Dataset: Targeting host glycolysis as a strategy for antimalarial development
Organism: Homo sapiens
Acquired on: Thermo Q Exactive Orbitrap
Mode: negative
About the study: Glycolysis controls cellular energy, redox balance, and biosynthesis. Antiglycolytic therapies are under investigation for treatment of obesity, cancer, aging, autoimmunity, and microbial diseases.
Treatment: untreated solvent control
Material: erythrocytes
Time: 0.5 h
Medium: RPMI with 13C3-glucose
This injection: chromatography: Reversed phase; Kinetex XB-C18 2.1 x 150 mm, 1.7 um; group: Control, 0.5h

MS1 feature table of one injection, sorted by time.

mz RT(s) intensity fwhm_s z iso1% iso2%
159.065 104 8.8e3 9 - - -
116.042 104 8.7e3 52 - - -
98.043 105 9.3e3 23 - - -
187.097 105 9.0e3 16 - - -
142.086 105 8.9e3 18 - - -
118.968 105 8.7e3 9 - - -
260.104 106 9.1e3 8 - - -
109.998 106 8.2e3 10 - - -
152.070 106 8.2e3 9 - - -
195.077 106 7.9e3 6 - - -
232.997 106 7.7e3 10 - - -
157.097 107 8.6e3 13 - - -
219.007 107 1.0e4 50 - - -
269.249 107 9.2e3 16 - - -
151.061 107 8.5e3 8 - - -
74.992 107 8.2e3 6 - - -
392.965 107 7.6e3 6 - - -
118.049 111 9.2e3 13 - - -
209.067 112 8.0e3 11 - - -
171.065 113 8.9e3 7 - - -
211.133 113 7.8e3 7 - - -
197.092 113 7.4e3 6 - - -
118.977 113 7.2e3 6 - - -
170.027 115 9.9e3 7 - - -
137.054 115 8.3e3 8 - - -
195.077 115 7.3e3 6 - - -
173.081 116 9.5e3 17 - - -
151.014 116 7.3e3 6 - - -
190.949 118 8.1e3 6 - - -
116.919 118 7.7e3 14 - - -
157.970 118 7.6e3 7 - - -
157.097 119 9.8e3 13 - - -
178.043 119 8.7e3 11 - - -
73.039 119 7.7e3 19 - - -
237.974 120 9.5e3 6 - - -
109.998 120 8.5e3 17 - - -
200.173 120 8.0e3 23 - - -
207.105 120 7.4e3 9 - - -
233.867 120 7.4e3 13 - - -
148.039 121 8.6e3 16 - - -
94.040 121 8.0e3 13 - - -
144.040 122 9.8e3 32 - - -
103.030 122 8.8e3 13 - - -
138.038 122 8.8e3 14 - - -
393.963 122 8.5e3 25 - - -
131.008 123 7.1e3 5 - - -
149.023 123 9.4e3 10 - - -
164.034 123 8.8e3 4 - - -
143.081 123 8.8e3 25 - - -
173.056 124 8.3e3 11 - - -
211.133 124 7.4e3 6 - - -
109.022 125 9.0e3 11 - - -
169.122 125 8.8e3 31 - - -
178.043 125 8.5e3 7 - - -
190.949 125 8.2e3 6 - - -
142.013 125 8.1e3 6 - - -
213.149 125 7.7e3 17 - - -
121.050 127 8.5e3 7 - - -
305.023 127 7.8e3 6 - - -
195.051 127 7.2e3 5 - - -
177.058 127 6.3e3 6 - - -
173.117 128 1.0e4 52 - - -
215.042 128 9.9e3 17 - - -
237.974 128 9.5e3 17 - - -
187.133 128 8.4e3 6 - - -
184.035 128 8.3e3 8 - - -
171.065 128 8.3e3 16 - - -
167.081 128 7.0e3 14 - - -
127.998 129 8.9e3 25 - - -
209.067 129 7.6e3 8 - - -
225.088 130 9.4e3 33 - - -
130.094 130 7.4e3 8 - - -
98.042 130 6.9e3 8 - - -
131.008 130 6.9e3 9 - - -
147.967 132 8.4e3 18 - - -
118.950 132 7.0e3 12 - - -
60.987 134 8.2e3 14 - - -
157.970 137 7.5e3 6 - - -
69.010 137 6.6e3 9 - - -
178.050 138 6.6e3 8 - - -
75.026 138 6.4e3 4 - - -
204.026 138 9.1e3 13 - - -
130.058 138 8.9e3 14 - - -
192.958 139 9.1e3 10 - - -
171.047 139 6.6e3 6 - - -
177.058 140 9.5e3 5 - - -
328.058 140 8.3e3 7 - - -
195.051 140 7.8e3 13 - - -
73.039 140 7.6e3 10 - - -
159.065 140 7.5e3 5 - - -
121.050 140 7.3e3 4 - - -
133.013 140 7.0e3 6 - - -
115.001 140 6.8e3 5 - - -
159.047 140 6.5e3 10 - - -
148.039 140 6.4e3 7 - - -
167.056 141 8.7e3 40 - - -
264.160 141 8.6e3 25 - - -
186.051 141 7.9e3 11 - - -
190.949 141 7.7e3 12 - - -
86.000 142 9.8e3 21 - - -
151.014 142 9.1e3 14 - - -
97.028 142 8.5e3 19 - - -
94.039 142 7.3e3 12 - - -
187.097 142 8.9e3 42 - - -
74.989 143 7.6e3 5 - - -
242.220 143 7.1e3 15 - - -
77.011 143 6.6e3 8 - - -
183.004 144 7.6e3 21 - - -
209.067 144 7.5e3 5 - - -
144.102 144 6.7e3 9 - - -
194.081 144 6.2e3 9 - - -
115.022 145 8.1e3 10 - - -
172.957 145 6.9e3 5 - - -
213.149 146 9.6e3 14 - - -
167.081 146 7.2e3 6 - - -
192.077 146 6.7e3 6 - - -
208.072 146 6.7e3 7 - - -
173.046 147 7.6e3 7 - - -
108.055 148 8.1e3 20 - - -
168.029 149 7.1e3 11 - - -
60.987 150 9.8e3 11 - - -
97.028 150 8.9e3 30 - - -
211.133 150 7.7e3 10 - - -
163.039 151 7.7e3 17 - - -
75.018 151 6.8e3 6 - - -
89.924 151 6.8e3 10 - - -
207.967 152 8.3e3 14 - - -
353.049 152 8.1e3 11 - - -
242.220 152 5.8e3 6 - - -
214.072 153 9.4e3 20 - - -
185.056 153 8.7e3 35 - - -
165.054 153 8.2e3 23 - - -
131.008 153 7.8e3 17 - - -
82.016 153 6.8e3 5 - - -
143.081 154 9.6e3 21 - - -
223.072 154 6.4e3 6 - - -
99.055 155 7.7e3 6 - - -
159.047 155 6.7e3 5 - - -
165.029 156 9.9e3 19 - - -
144.102 157 8.3e3 11 - - -
142.086 157 8.5e3 18 - - -
275.966 158 8.1e3 11 - - -
118.049 158 7.4e3 12 - - -
204.026 158 7.1e3 10 - - -
115.022 159 9.2e3 12 - - -
130.058 159 7.3e3 6 - - -
119.945 159 7.2e3 10 - - -
208.072 159 7.1e3 11 - - -
151.014 159 6.5e3 13 - - -
73.039 160 8.9e3 24 - - -
133.013 160 8.4e3 7 - - -
143.020 160 8.2e3 16 - - -
219.007 160 6.8e3 6 - - -
175.071 161 6.6e3 11 - - -
237.974 161 9.1e3 5 - - -
169.122 161 7.9e3 9 - - -
223.118 162 8.9e3 9 - - -
123.030 162 8.3e3 20 - - -
218.958 162 7.1e3 10 - - -
159.065 163 7.5e3 10 - - -
124.003 163 6.4e3 8 - - -
183.138 164 8.1e3 12 - - -
267.065 164 7.7e3 4 - - -
187.133 165 9.5e3 10 - - -
173.056 165 7.1e3 9 - - -
102.063 165 8.3e3 9 - - -
108.055 165 6.7e3 5 - - -
238.119 165 6.5e3 6 - - -
370.923 166 8.8e3 8 - - -
82.016 166 6.6e3 15 - - -
178.043 167 9.9e3 31 - - -
140.082 167 9.6e3 17 - - -
101.006 167 9.3e3 33 - - -
210.921 167 7.4e3 13 - - -
209.067 167 7.1e3 17 - - -
121.050 167 6.4e3 8 - - -
130.058 167 6.4e3 5 - - -
177.058 168 8.2e3 6 - - -
187.097 169 8.8e3 9 - - -
74.031 169 6.9e3 7 - - -
171.065 171 8.9e3 26 - - -
353.049 171 8.3e3 9 - - -
201.112 172 7.2e3 6 - - -
131.008 172 6.4e3 15 - - -
141.054 173 7.6e3 10 - - -
207.105 173 7.3e3 9 - - -
157.011 174 7.8e3 17 - - -
89.924 174 7.0e3 10 - - -
139.022 174 7.0e3 6 - - -
211.072 174 6.9e3 7 - - -
123.038 174 6.9e3 5 - - -
173.046 175 6.6e3 6 - - -
211.133 176 5.6e3 5 - - -
145.050 176 9.4e3 7 - - -
